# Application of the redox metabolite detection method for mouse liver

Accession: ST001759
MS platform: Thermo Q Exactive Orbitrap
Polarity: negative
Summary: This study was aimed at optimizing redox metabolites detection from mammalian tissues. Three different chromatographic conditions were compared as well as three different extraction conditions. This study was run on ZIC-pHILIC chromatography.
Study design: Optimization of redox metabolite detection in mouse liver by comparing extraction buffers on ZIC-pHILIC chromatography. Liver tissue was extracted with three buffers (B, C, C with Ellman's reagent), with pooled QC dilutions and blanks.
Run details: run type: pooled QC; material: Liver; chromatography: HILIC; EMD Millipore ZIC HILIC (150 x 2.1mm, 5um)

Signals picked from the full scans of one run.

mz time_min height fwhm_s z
806.136 7.18 2.1e4 11 -
306.898 7.18 2.0e4 9 -
398.873 7.18 1.8e4 5 -
241.181 7.18 1.6e4 5 -
93.019 7.20 2.5e4 83 -
206.163 7.20 1.9e4 9 -
191.108 7.20 1.8e4 12 -
254.698 7.22 1.9e4 17 -
206.950 7.23 1.2e5 107 -
785.157 7.23 3.7e4 15 -
174.955 7.23 2.8e4 56 -
282.084 7.23 2.6e4 20 -
134.865 7.23 2.5e4 21 -
170.997 7.23 2.5e4 47 -
166.957 7.23 2.2e4 71 -
86.025 7.23 1.9e4 8 -
119.035 7.23 1.8e4 18 -
127.897 7.23 1.7e4 9 -
140.978 7.25 1.1e5 259 -
341.559 7.25 4.2e4 6 2
441.056 7.25 3.7e4 8 -
212.075 7.25 2.9e4 53 -
215.092 7.25 2.1e4 12 -
106.023 7.25 2.1e4 12 -
197.097 7.25 2.0e4 8 -
201.077 7.25 1.7e4 17 -
156.955 7.25 1.7e4 15 -
297.917 7.25 1.6e4 8 -
122.968 7.28 1.1e5 84 -
84.991 7.28 3.1e4 190 -
208.986 7.28 2.2e4 12 -
197.958 7.28 2.2e4 21 -
139.077 7.28 2.1e4 11 -
286.920 7.28 1.6e4 8 -
162.960 7.30 1.3e5 44 -
206.031 7.30 8.8e4 29 -
134.047 7.30 4.3e4 11 -
208.993 7.30 2.1e4 11 -
300.040 7.30 2.1e4 14 -
149.010 7.30 2.0e4 21 -
234.932 7.30 1.9e4 5 -
221.155 7.30 1.6e4 8 -
109.041 7.33 2.5e4 54 -
80.012 7.33 2.0e4 11 -
175.025 7.33 1.9e4 20 -
167.108 7.33 1.8e4 12 -
311.296 7.33 1.7e4 14 -
197.155 7.35 2.4e4 32 -
97.030 7.35 2.2e4 6 -
140.035 7.35 1.9e4 14 -
416.842 7.35 1.7e4 5 -
130.023 7.35 1.6e4 9 -
121.066 7.35 1.6e4 8 -
141.056 7.38 2.5e4 86 -
86.025 7.38 2.1e4 9 -
299.044 7.38 1.7e4 3 -
586.096 7.40 3.6e4 15 -
162.020 7.40 1.7e4 8 -
305.050 7.42 3.4e4 16 -
194.940 7.43 3.4e4 118 -
355.074 7.43 3.4e4 11 -
242.041 7.43 2.7e4 12 -
292.544 7.43 2.4e4 6 -
181.070 7.43 2.0e4 18 -
221.155 7.43 1.6e4 8 -
257.981 7.45 1.4e5 3 -
306.985 7.45 1.1e5 3 -
96.977 7.45 1.1e5 6 -
88.004 7.45 7.3e4 871 -
364.991 7.45 5.4e4 3 -
152.989 7.45 4.0e4 8 -
353.200 7.45 4.0e4 3 -
137.987 7.45 2.2e4 20 -
335.017 7.45 2.0e4 5 -
259.984 7.45 2.0e4 8 -
140.072 7.45 1.8e4 6 -
113.097 7.45 1.8e4 12 -
144.975 7.48 2.2e4 36 -
94.977 7.48 2.1e4 9 -
308.013 7.50 1.6e4 12 -
151.061 7.50 6.5e4 20 -
130.015 7.50 6.3e4 12 -
202.049 7.50 4.2e4 20 -
220.936 7.50 3.9e4 6 -
277.145 7.50 3.6e4 12 -
112.040 7.50 2.2e4 74 -
394.851 7.50 2.2e4 21 -
207.012 7.50 2.0e4 29 -
166.015 7.50 1.7e4 12 -
227.165 7.50 1.6e4 15 -
136.017 7.50 1.6e4 6 -
345.043 7.50 1.6e4 9 -
96.977 7.53 9.5e4 8 -
216.099 7.53 3.0e4 17 -
162.092 7.53 2.5e4 18 -
198.990 7.53 2.4e4 56 -
173.118 7.53 2.1e4 15 -
166.041 7.53 2.0e4 26 -
90.934 7.53 2.0e4 8 -
466.988 7.53 1.7e4 11 -
